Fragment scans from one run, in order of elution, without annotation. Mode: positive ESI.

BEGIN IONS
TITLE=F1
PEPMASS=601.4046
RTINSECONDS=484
337.2082 100
319.1980 26
338.2110 19
325.2165 16
599.4299 10
320.2044 8
117.0962 6
598.3781 6
355.2191 6
563.3398 6
505.2979 6
389.2160 5
447.2666 4
175.1379 4
175.1033 3
597.8774 3
END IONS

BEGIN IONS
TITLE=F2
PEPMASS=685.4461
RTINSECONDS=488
685.4454 100
175.1380 6
117.0969 4
651.3934 3
477.2693 3
419.2274 3
233.1776 3
331.2113 3
447.2969 2
593.3480 2
186.1270 2
115.0811 2
157.1279 2
505.3329 2
103.0452 2
361.1880 2
656.9424 2
389.2523 2
END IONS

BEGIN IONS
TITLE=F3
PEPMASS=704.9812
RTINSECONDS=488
117.0967 100
175.1376 51
701.4683 43
233.1771 29
108.0917 27
157.1268 26
695.4229 25
678.9593 25
103.0454 24
678.4632 23
157.1084 23
99.0863 22
115.0808 22
637.3752 22
389.2521 22
521.2902 21
405.2130 21
701.9807 18
END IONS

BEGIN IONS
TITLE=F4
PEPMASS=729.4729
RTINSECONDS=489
729.4706 100
117.0967 9
175.1377 7
186.1288 4
157.1092 3
681.4122 3
115.0806 3
131.0741 3
233.1801 3
447.2938 3
623.3616 3
87.0495 2
313.1992 2
389.2542 2
215.1510 2
255.1590 2
565.3243 2
99.0835 2
END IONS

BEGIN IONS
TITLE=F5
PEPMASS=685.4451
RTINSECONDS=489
685.4461 100
175.1368 6
117.0965 5
419.2287 3
389.2529 3
651.4003 3
593.3519 2
477.2684 2
103.0448 2
115.0809 2
157.1077 2
535.3122 2
157.1283 2
361.1843 2
447.2881 2
233.1779 1
652.3967 1
313.2056 1
END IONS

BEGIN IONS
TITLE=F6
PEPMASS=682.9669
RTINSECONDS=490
117.0949 100
175.1370 72
233.1790 55
679.4612 51
361.1854 47
419.2264 42
103.0449 38
99.0845 37
656.4478 37
389.2548 33
651.4022 30
313.2011 30
186.1275 30
593.3474 29
157.1252 28
147.0674 26
535.3058 24
447.2940 23
END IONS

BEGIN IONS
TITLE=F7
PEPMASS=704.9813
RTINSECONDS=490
701.4778 100
117.0962 54
701.9657 40
175.1385 37
233.1792 34
423.3271 26
521.2929 25
703.4415 22
695.4283 22
702.4728 21
99.0863 21
463.2468 19
701.3588 19
447.2943 18
157.1194 18
678.4494 18
637.3797 18
103.0452 18
END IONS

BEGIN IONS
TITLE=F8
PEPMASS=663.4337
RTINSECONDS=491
663.4324 100
117.0955 7
661.4678 5
491.2860 3
607.3712 3
103.0443 3
175.1371 3
233.1805 3
433.2427 2
549.3268 2
389.2571 2
375.2080 2
161.0858 2
634.4291 2
447.2901 2
634.9356 1
186.1287 1
635.4460 1
END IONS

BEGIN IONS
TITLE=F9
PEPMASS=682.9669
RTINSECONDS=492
679.4574 100
117.0964 67
679.9686 41
593.3550 40
233.1794 39
175.1388 38
651.3977 30
361.1856 30
157.1259 29
447.2939 26
535.3094 26
157.1070 25
389.2521 24
313.1990 23
103.0445 20
419.2268 20
680.4659 19
87.0493 19
END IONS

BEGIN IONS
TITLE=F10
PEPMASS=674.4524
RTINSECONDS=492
671.4195 100
103.0459 72
477.2672 72
670.9204 72
671.9296 55
87.0504 51
175.1380 51
535.3272 48
117.0946 45
115.0801 40
419.2303 39
672.4265 37
133.0920 35
651.3935 31
99.0850 31
447.2959 31
634.9235 29
637.4077 29
END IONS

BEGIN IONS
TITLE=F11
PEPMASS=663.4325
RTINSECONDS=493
663.4328 100
661.4608 6
175.1365 5
117.0946 4
607.3746 4
491.2872 3
549.3251 2
331.2117 2
433.2473 2
389.2476 2
157.1103 2
660.4311 2
157.1252 2
103.0450 2
215.1492 2
634.4302 2
375.2034 2
447.2971 2
END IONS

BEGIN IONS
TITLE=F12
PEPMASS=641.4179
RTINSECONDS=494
641.4181 100
117.0968 6
175.1364 4
612.9182 4
99.0864 3
117.0600 3
612.4165 3
621.3818 3
313.1992 3
108.0913 3
233.1768 3
581.7131 3
389.2184 3
505.3009 2
87.0480 2
581.3790 2
447.2573 2
563.3295 2
END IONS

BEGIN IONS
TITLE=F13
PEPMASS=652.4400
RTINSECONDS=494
650.4156 100
117.0949 66
233.1770 56
650.0687 55
175.1359 53
649.4094 52
649.4485 43
596.0591 42
87.0495 41
491.2859 38
649.9161 36
157.1277 34
433.2430 31
103.0442 30
447.2962 29
648.9067 29
375.2069 27
99.0862 26
END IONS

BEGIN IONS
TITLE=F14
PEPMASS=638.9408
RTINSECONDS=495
175.1381 100
117.0954 90
612.9232 62
612.4180 52
389.2183 50
447.2950 48
621.3862 43
447.2524 43
331.2143 42
233.1827 40
563.3397 34
635.7299 33
108.0912 33
635.4024 33
157.1293 33
99.0860 31
389.2571 30
581.2408 30
END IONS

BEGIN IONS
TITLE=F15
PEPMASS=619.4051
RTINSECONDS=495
619.4034 100
583.3979 36
583.8972 30
584.4016 12
108.0915 10
617.4394 7
277.2240 6
616.3835 6
117.0940 5
99.0848 5
157.1329 5
131.0738 5
175.1366 5
616.4610 5
END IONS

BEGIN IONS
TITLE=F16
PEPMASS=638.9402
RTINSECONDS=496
175.1377 100
612.4194 82
117.0960 81
635.4383 61
612.9190 61
447.2614 53
389.2197 51
581.2475 43
505.3059 39
117.0591 39
637.3106 38
157.1100 36
157.1270 35
186.1297 30
636.4103 30
233.1770 29
613.4213 29
389.2507 28
END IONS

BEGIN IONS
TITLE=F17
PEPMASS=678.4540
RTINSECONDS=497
678.4548 100
641.4226 32
641.9215 22
675.4375 21
131.0765 15
620.4119 11
175.1358 11
642.4229 11
581.2457 7
117.0961 7
115.0812 7
637.4169 7
313.1999 5
233.1846 5
521.3347 5
END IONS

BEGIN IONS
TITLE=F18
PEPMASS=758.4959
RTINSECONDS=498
758.4925 100
117.0955 8
175.1360 6
157.1098 3
447.2929 3
681.4070 3
739.4417 3
449.2347 3
389.2559 3
233.1803 2
623.3619 2
371.2387 2
186.1297 2
331.2090 2
713.9518 2
87.0507 2
115.0812 2
81.0366 2
END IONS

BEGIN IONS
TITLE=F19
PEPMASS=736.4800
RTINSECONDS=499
736.4806 100
117.0962 7
175.1374 5
405.2131 4
695.4177 3
521.2973 3
157.1085 3
637.3843 3
447.2961 2
389.2554 2
186.1281 2
157.1236 2
233.1788 2
347.1728 2
505.3382 2
579.3375 2
463.2533 2
103.0461 2
END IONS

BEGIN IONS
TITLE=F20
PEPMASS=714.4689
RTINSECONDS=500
714.4650 100
117.0962 7
389.2510 3
175.1377 3
157.1101 3
651.3943 3
233.1808 3
157.1239 2
709.4329 2
593.3539 2
447.2960 2
103.0443 2
186.1310 2
477.2686 2
535.3132 2
115.0806 2
419.2242 1
331.2122 1
END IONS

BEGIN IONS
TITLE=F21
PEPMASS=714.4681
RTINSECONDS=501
714.4655 100
117.0966 4
175.1376 4
651.3951 3
389.2546 3
447.2955 3
477.2666 3
419.2259 2
535.3127 2
709.4375 2
103.0439 2
233.1802 2
313.1993 2
505.3376 2
147.0688 2
593.3541 2
186.1294 1
361.1838 1
END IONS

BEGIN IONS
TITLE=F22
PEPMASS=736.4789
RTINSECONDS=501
736.4787 100
117.0960 6
175.1363 6
447.2946 4
695.4247 3
186.1279 3
505.3396 3
313.2014 2
347.1695 2
579.3353 2
233.1779 2
637.3782 2
331.2120 2
234.1826 2
99.0848 2
389.2520 2
405.2134 2
157.1096 2
END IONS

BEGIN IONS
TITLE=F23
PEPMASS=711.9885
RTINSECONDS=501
175.1364 100
117.0951 74
651.3954 52
709.4339 46
233.1784 40
593.3477 40
157.1282 39
477.2734 36
535.3102 35
103.0435 31
419.2286 31
115.0805 29
447.2958 29
157.1097 29
186.1291 27
99.0859 26
389.2591 26
708.4841 26
END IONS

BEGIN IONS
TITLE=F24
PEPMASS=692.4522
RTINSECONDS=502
692.4532 100
117.0964 5
433.2462 3
175.1381 3
607.3698 3
375.1991 3
389.2518 3
233.1768 2
313.2000 2
491.2859 2
665.4150 2
99.0865 2
689.4365 2
103.0432 2
549.3289 2
505.3388 2
186.1298 2
447.2969 2
END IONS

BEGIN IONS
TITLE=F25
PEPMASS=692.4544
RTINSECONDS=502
692.4539 100
117.0955 6
233.1795 3
175.1358 3
186.1292 3
549.3253 3
665.4088 3
433.2437 2
103.0460 2
375.2007 2
389.2570 2
663.4512 2
607.3646 2
157.1287 2
689.4333 1
115.0800 1
666.4099 1
491.2887 1
END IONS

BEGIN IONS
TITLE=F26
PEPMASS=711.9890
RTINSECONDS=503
117.0956 100
175.1357 80
708.4812 76
709.4553 73
709.1180 59
233.1788 56
157.1269 55
708.9807 53
447.3000 49
651.3948 48
103.0445 47
389.2505 42
115.0813 42
361.1858 40
477.2686 39
707.9745 39
186.1293 36
708.7999 34
END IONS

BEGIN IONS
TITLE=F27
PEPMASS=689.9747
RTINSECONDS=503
117.0971 100
175.1375 62
607.3718 52
447.2943 52
389.2537 51
233.1787 49
375.1990 38
665.4081 36
313.1989 31
433.2383 28
491.2892 28
115.0813 27
157.1285 27
179.1008 24
549.3248 23
157.1103 23
448.2969 22
492.2920 20
END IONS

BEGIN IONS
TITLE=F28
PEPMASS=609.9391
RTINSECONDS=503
117.0954 100
389.2522 68
175.1396 64
563.3838 60
331.2122 53
447.2960 48
606.3828 47
606.7219 46
505.3351 46
157.1255 36
313.2025 36
506.3488 28
607.0469 28
369.3528 25
607.3727 25
525.2863 22
108.0894 22
115.0807 21
END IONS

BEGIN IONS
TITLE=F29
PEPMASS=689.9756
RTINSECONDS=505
686.4579 100
175.1386 80
117.0966 79
103.0445 43
447.2941 39
157.1067 36
687.4812 34
375.2104 33
549.3256 31
491.2834 30
133.0918 29
99.0864 28
608.3705 27
433.2391 26
665.4127 26
233.1769 25
389.2533 25
313.1972 24
END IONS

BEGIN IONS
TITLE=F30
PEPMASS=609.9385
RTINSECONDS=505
389.2517 100
117.0966 82
447.2949 59
606.8956 57
606.3944 52
369.3533 49
607.4023 47
505.3335 43
563.3717 40
175.1351 39
607.0524 39
331.2129 37
203.1831 34
177.1171 33
157.1259 32
371.2462 28
370.3533 28
561.3619 28
END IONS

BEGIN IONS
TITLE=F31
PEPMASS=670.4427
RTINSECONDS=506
670.4387 100
117.0965 6
175.1365 4
641.4374 4
233.1760 3
563.3423 3
389.2168 3
389.2529 3
447.2683 3
621.3888 3
99.0853 2
291.2224 2
505.2987 2
429.2814 2
133.0894 2
641.9421 2
157.1062 1
186.1252 1
END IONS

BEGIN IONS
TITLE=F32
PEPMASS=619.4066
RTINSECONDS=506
619.4067 100
616.4000 51
583.3954 38
616.0677 33
583.8938 29
616.7401 21
584.3960 11
617.3967 10
617.0773 8
175.1354 7
117.0959 6
461.2741 6
131.0746 6
403.2316 5
177.1140 4
331.2160 4
540.0077 4
617.4595 4
END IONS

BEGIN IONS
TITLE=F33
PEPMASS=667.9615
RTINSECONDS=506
665.0989 100
665.4384 88
664.7621 76
175.1371 59
117.0959 59
641.4359 47
389.2216 36
233.1794 34
447.2547 32
389.2504 32
641.9459 31
664.4484 29
564.3411 29
665.7748 28
563.3360 26
621.3900 25
447.2934 23
505.3019 23
END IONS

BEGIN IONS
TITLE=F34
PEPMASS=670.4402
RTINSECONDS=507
670.4390 100
117.0969 5
175.1382 4
389.2541 3
641.4421 3
447.2593 3
389.2172 3
447.2902 3
563.3426 3
313.2029 2
505.3273 2
641.9371 2
157.1103 2
186.1280 2
117.0607 2
233.1765 2
621.3967 2
133.0925 2
END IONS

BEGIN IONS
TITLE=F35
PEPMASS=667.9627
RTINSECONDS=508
665.0970 100
664.7645 89
117.0965 58
665.4327 49
175.1373 43
664.4494 32
389.2208 26
641.4377 25
447.2665 25
505.3003 24
157.1260 23
666.1044 22
563.3448 22
117.0593 21
389.2518 20
641.9296 19
621.3835 17
665.7676 17
END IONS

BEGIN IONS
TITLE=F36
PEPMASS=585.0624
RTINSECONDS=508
117.0967 100
389.2547 73
447.2927 71
553.3190 58
313.2040 47
331.2143 47
157.1098 46
583.4017 46
133.0905 41
505.3380 39
177.1152 39
175.1349 38
233.1761 35
437.2313 35
462.7767 34
462.2844 33
582.3764 33
99.0864 28
END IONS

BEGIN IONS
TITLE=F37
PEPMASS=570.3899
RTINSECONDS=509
117.0961 100
567.3456 70
331.2136 68
505.3404 65
447.2928 64
389.2506 58
563.3784 52
313.1980 50
469.2861 46
509.2922 45
451.2554 43
233.1803 42
133.0891 38
393.2182 35
498.7990 35
186.1247 33
440.2770 33
371.2414 32
END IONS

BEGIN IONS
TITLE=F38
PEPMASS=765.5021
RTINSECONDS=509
765.5019 100
175.1371 9
117.0962 7
313.2016 4
389.2520 4
157.1097 4
447.2992 3
637.3774 3
753.4644 3
695.4194 3
233.1784 3
579.3354 3
157.1251 3
103.0450 3
331.2105 2
405.2119 2
99.0860 2
186.1273 2
END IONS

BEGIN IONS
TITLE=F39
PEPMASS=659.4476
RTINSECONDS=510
87.0495 100
117.0964 90
659.4467 66
115.0800 66
447.2628 62
563.3401 57
656.4125 57
621.3802 56
157.1276 55
175.1362 53
233.1814 46
505.3054 45
433.2819 41
657.4228 40
233.1411 39
447.2994 38
175.0991 34
255.1585 34
END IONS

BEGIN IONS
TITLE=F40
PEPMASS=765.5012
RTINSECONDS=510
765.5001 100
175.1378 7
117.0957 7
753.4612 5
186.1290 5
447.2968 4
389.2548 3
695.4260 3
99.0855 3
157.1264 3
463.2548 3
637.3741 3
579.3367 3
233.1796 2
103.0440 2
87.0501 2
505.3365 2
313.2034 2
END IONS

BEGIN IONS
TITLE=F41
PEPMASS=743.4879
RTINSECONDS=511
743.4874 100
117.0956 6
175.1369 5
651.3912 4
447.2947 3
103.0449 3
186.1286 3
709.4496 3
157.1095 3
157.1250 3
233.1773 3
389.2521 3
593.3541 3
419.2275 2
535.3102 2
115.0812 2
99.0854 2
505.3347 2
END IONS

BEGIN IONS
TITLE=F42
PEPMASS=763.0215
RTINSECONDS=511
175.1391 100
117.0967 80
447.2963 68
759.5139 63
157.1267 62
389.2551 48
115.0795 48
695.4220 46
233.1775 43
103.0451 41
521.2999 39
637.3775 37
753.4562 36
186.1291 35
99.0849 35
696.4279 32
405.2122 27
463.2532 27
END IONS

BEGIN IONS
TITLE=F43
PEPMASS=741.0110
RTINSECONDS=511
117.0962 100
175.1369 71
447.2947 42
651.3921 41
186.1282 40
233.1786 38
477.2687 35
737.4975 35
115.0813 33
709.4352 32
505.3359 30
389.2531 28
157.1085 27
108.0908 25
103.0445 24
593.3546 24
361.1918 24
535.3082 22
END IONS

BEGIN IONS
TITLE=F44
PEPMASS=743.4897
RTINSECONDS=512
743.4878 100
175.1368 6
117.0961 6
157.1259 4
233.1776 4
419.2284 3
593.3530 3
651.3947 3
447.2947 3
505.3338 3
709.4361 3
389.2549 2
157.1084 2
99.0869 2
361.1854 2
477.2665 2
535.3053 2
313.2069 2
END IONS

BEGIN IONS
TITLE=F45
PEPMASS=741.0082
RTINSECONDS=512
117.0962 100
175.1380 73
389.2524 62
709.4385 53
103.0438 49
157.1265 47
651.3917 47
233.1780 46
419.2283 42
535.3100 40
737.4915 40
447.2940 38
115.0816 34
186.1292 32
291.2226 30
477.2691 30
313.2000 28
205.1119 28
END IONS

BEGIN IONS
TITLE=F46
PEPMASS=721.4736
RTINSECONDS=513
721.4760 100
117.0963 5
175.1375 4
665.4094 3
433.2444 3
491.2870 3
157.1080 3
186.1285 3
313.2020 3
233.1774 2
115.0813 2
447.2950 2
718.4586 2
549.3262 2
607.3576 2
375.2037 2
389.2561 2
103.0441 2
END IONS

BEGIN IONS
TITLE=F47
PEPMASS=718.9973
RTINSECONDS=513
117.0957 100
175.1373 75
389.2560 48
157.1265 47
233.1777 44
115.0806 38
103.0431 36
186.1291 36
715.4730 35
375.2006 35
447.2948 35
99.0858 34
313.2040 34
433.2414 33
491.2819 32
505.3326 32
607.3660 31
665.4107 30
END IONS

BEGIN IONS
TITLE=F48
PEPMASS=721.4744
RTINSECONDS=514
721.4747 100
117.0961 6
175.1389 5
157.1081 5
505.3400 3
665.4090 3
491.2838 3
447.2933 3
375.2040 3
549.3248 2
313.2010 2
389.2538 2
607.3665 2
103.0431 2
433.2450 2
179.1024 2
233.1808 2
186.1291 2
END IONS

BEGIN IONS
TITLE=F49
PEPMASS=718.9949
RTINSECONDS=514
117.0962 100
175.1376 95
665.4149 66
607.3744 55
389.2555 51
433.2422 45
447.2945 42
715.4838 41
103.0454 38
99.0857 36
375.2033 36
186.1281 35
87.0493 33
233.1788 33
157.1291 29
108.0893 29
549.3282 28
505.3334 26
END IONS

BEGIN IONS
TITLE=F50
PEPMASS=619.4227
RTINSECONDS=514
447.2951 100
117.0962 99
87.0492 83
313.1996 74
390.2564 71
389.2494 70
175.1373 61
133.0909 60
433.2477 58
319.2271 56
505.3417 54
99.0841 52
481.2535 51
233.1821 49
561.7117 45
617.4790 45
177.1157 38
597.3595 38
END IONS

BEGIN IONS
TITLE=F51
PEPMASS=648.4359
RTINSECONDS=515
648.4282 100
612.4147 22
612.9189 19
591.0549 14
117.0978 12
175.1399 11
563.3777 10
590.7269 9
613.4315 8
447.2958 8
645.4465 7
627.3669 6
389.2519 6
115.0812 6
505.3452 6
177.1174 5
233.1822 5
133.0913 5
END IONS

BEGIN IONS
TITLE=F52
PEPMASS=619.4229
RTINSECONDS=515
117.0970 100
447.2937 90
389.2520 68
133.0914 61
563.3784 48
597.3445 45
175.1366 43
313.1980 39
540.0131 36
539.3050 30
233.1774 30
481.2660 29
505.3335 29
157.1265 29
616.3824 27
115.0802 26
186.1297 25
99.0844 23
END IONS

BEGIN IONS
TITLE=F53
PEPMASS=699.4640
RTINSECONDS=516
699.4601 100
117.0964 12
175.1371 4
389.2515 4
505.2972 4
697.4214 4
389.2155 3
133.0919 3
563.3414 3
117.0602 3
313.2015 3
157.1254 2
233.1767 2
696.4548 2
447.2648 2
639.4288 2
99.0852 2
621.4067 2
END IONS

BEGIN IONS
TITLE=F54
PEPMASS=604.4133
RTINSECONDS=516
117.0964 100
505.3333 97
447.2894 94
133.0908 89
389.2529 88
175.1370 76
563.3758 73
313.2012 73
87.0491 65
233.1783 60
601.3803 56
491.3120 51
433.2657 50
115.0803 47
549.3422 47
553.3210 47
177.1190 42
405.2443 40
END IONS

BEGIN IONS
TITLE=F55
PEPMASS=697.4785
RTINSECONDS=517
117.0962 100
175.1375 96
389.2562 69
563.3544 66
447.2704 65
670.4561 63
99.0844 48
505.2988 46
389.2165 42
233.1778 41
133.0930 39
157.1259 39
679.4335 35
621.3818 32
313.2020 30
87.0499 28
695.4609 26
255.1615 26
END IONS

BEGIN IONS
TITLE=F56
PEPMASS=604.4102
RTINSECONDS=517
389.2578 100
117.0958 95
447.2957 67
437.2359 59
505.3371 56
175.1369 54
601.4014 44
491.3078 42
553.3130 42
371.2483 40
520.3269 39
563.3775 38
495.2816 35
133.0921 34
233.1801 32
313.2006 31
89.0650 31
331.2089 30
END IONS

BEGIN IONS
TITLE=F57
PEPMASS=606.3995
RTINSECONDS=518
606.3970 100
389.2505 14
447.2942 12
175.1368 11
117.0966 10
505.3344 8
99.0857 7
331.2119 7
437.2362 6
603.4041 6
603.7109 6
233.1810 5
133.0909 5
553.3181 5
448.2948 5
491.3059 5
371.2431 5
603.3748 5
END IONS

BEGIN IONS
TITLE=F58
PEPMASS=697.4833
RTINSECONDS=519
117.0963 100
447.2935 55
447.2597 54
389.2531 53
175.1384 52
670.4526 50
679.4279 44
157.1261 39
505.2982 39
186.1279 37
389.2157 37
621.3785 36
563.3445 35
331.2114 35
117.0590 33
233.1796 30
563.3906 29
505.3379 27
END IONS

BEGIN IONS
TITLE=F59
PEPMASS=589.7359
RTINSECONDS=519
447.2923 100
389.2534 95
117.0956 92
371.2401 59
393.2142 58
175.1395 56
133.0914 53
567.3407 50
313.2003 48
331.2125 43
509.2859 42
505.3338 39
563.3855 38
411.2480 36
144.0824 34
506.3344 33
503.3283 32
448.2958 30
END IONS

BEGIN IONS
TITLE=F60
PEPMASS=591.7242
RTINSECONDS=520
591.7230 100
447.2943 14
117.0965 14
389.2509 11
563.3731 9
567.3338 9
505.3354 8
393.2107 7
371.2448 7
498.3102 5
382.2244 5
331.2098 5
313.2051 5
175.1378 5
411.2498 5
588.7033 4
89.0654 4
506.3436 4
END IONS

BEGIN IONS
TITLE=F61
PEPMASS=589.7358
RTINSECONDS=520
389.2507 100
447.2939 88
505.3350 88
567.3355 77
313.2011 71
563.3792 71
393.2141 70
175.1374 56
117.0942 55
509.2946 50
451.2502 43
144.0828 32
498.3116 31
440.2704 30
556.3536 30
133.0911 30
331.2063 29
587.0452 29
END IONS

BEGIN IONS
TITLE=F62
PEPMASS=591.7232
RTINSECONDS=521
591.7214 100
389.2510 11
117.0973 9
313.2011 9
447.2949 9
393.2115 8
509.2930 7
175.1344 6
563.3838 6
331.2079 5
451.2518 5
505.3485 5
144.0820 5
469.2892 5
371.2440 5
233.1814 4
157.1313 4
589.0363 4
END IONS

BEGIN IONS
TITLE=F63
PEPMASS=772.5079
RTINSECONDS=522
772.5079 100
117.0962 7
175.1368 6
389.2520 4
447.2948 4
593.3500 4
99.0869 4
505.3374 3
419.2264 3
233.1781 3
535.3055 3
709.4385 3
186.1277 3
157.1083 3
477.2666 3
651.3907 2
767.4780 2
563.3822 2
END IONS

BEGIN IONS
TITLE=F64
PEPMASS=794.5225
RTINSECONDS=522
794.5209 100
117.0953 9
175.1368 8
447.2980 5
753.4620 4
637.3775 4
186.1271 4
157.1099 3
233.1788 3
389.2531 3
505.3376 3
579.3416 3
157.1233 3
521.2938 3
99.0848 3
695.4219 3
331.2115 2
255.1590 2
END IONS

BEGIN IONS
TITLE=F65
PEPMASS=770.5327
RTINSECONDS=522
117.0963 100
175.1382 97
389.2560 53
709.4370 44
103.0442 43
535.3121 38
115.0799 36
477.2669 36
186.1283 36
447.2936 34
233.1797 33
651.3945 32
593.3512 31
767.4805 31
157.1251 30
99.0842 30
419.2258 27
215.1476 27
END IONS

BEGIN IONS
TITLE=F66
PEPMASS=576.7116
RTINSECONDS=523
576.7109 100
389.2526 12
447.2924 11
117.0966 9
563.3718 8
523.3118 7
115.0809 6
407.2261 6
505.3246 5
465.2706 5
175.1368 5
331.2136 5
349.1871 4
503.3237 4
313.2054 4
133.0915 4
87.0500 4
448.3040 4
END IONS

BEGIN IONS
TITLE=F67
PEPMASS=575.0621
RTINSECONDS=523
447.2945 100
389.2508 90
505.3284 75
117.0975 65
175.1387 51
349.1825 49
233.1767 44
465.2700 42
573.3573 42
166.0953 36
534.3429 31
89.0664 30
313.2034 28
523.3102 28
571.7116 27
572.0450 27
331.2069 26
573.4073 26
END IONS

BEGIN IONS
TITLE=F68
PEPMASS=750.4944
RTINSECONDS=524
750.4935 100
747.8212 11
747.4880 9
748.1577 8
175.1372 6
389.2531 5
117.0966 5
748.4893 4
447.2946 4
665.4107 4
233.1782 3
186.1279 3
505.3390 3
157.1093 3
723.4496 3
491.2859 2
607.3713 2
375.2040 2
END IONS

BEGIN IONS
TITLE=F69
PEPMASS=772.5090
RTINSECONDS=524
772.5084 100
117.0961 8
175.1373 5
447.2965 5
389.2536 5
767.4745 4
233.1789 4
535.3135 4
709.4355 3
157.1263 3
505.3401 3
115.0796 3
103.0443 3
477.2665 3
593.3509 3
186.1285 3
313.1989 3
419.2255 2
END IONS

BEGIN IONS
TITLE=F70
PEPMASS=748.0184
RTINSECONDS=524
745.5141 100
745.1780 88
175.1373 85
117.0959 83
744.8486 78
233.1794 46
389.2551 43
665.4091 42
607.3633 41
723.4518 39
108.0915 37
447.2905 36
491.2818 36
375.1997 35
99.0852 35
186.1297 33
115.0795 31
157.1270 31
END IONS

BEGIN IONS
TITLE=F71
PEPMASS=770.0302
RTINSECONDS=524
117.0968 100
175.1377 66
389.2530 53
766.5212 53
115.0799 43
233.1788 42
157.1103 41
477.2679 41
651.3904 40
767.4818 37
505.3355 36
767.0186 35
99.0861 32
447.2985 32
709.4337 32
593.3563 30
108.0923 28
563.3818 27
END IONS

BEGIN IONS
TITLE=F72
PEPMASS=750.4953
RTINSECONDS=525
750.4952 100
747.4862 11
747.8207 10
748.1519 7
117.0968 7
175.1377 6
665.4144 4
233.1771 4
389.2527 3
748.4888 3
505.3386 3
491.2865 3
549.3243 2
447.2965 2
115.0804 2
103.0437 2
433.2471 2
563.3798 2
END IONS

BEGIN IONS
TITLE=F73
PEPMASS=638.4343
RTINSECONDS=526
175.1370 100
117.0956 84
447.2905 79
389.2593 79
563.3778 62
133.0903 54
597.3533 50
233.1798 47
157.1260 42
166.0938 40
505.3374 40
115.0812 38
89.0670 35
635.4216 35
99.0861 34
313.2063 34
635.7410 34
481.2693 30
END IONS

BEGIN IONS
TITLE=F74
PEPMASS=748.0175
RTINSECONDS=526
744.8485 100
745.5151 83
745.1812 78
175.1370 60
549.3298 47
117.0956 47
745.8530 44
389.2528 36
447.2978 34
157.1060 29
99.0859 26
665.4077 26
745.0098 25
186.1279 25
233.1772 24
744.4969 23
103.0440 23
375.2045 22
END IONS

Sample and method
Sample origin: Mus musculus
Acquired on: impact
Preparation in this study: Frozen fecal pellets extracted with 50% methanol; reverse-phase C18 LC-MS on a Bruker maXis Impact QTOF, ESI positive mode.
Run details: treatment: uninfected control; latitude and longitude as deposited: 32.84 N, 117.26 W; method: LC-MS C18 positive ESI, maXis Impact; health: healthy; infection phase: post; extract: 50% methanol; time: day 24 post-infection; material: feces
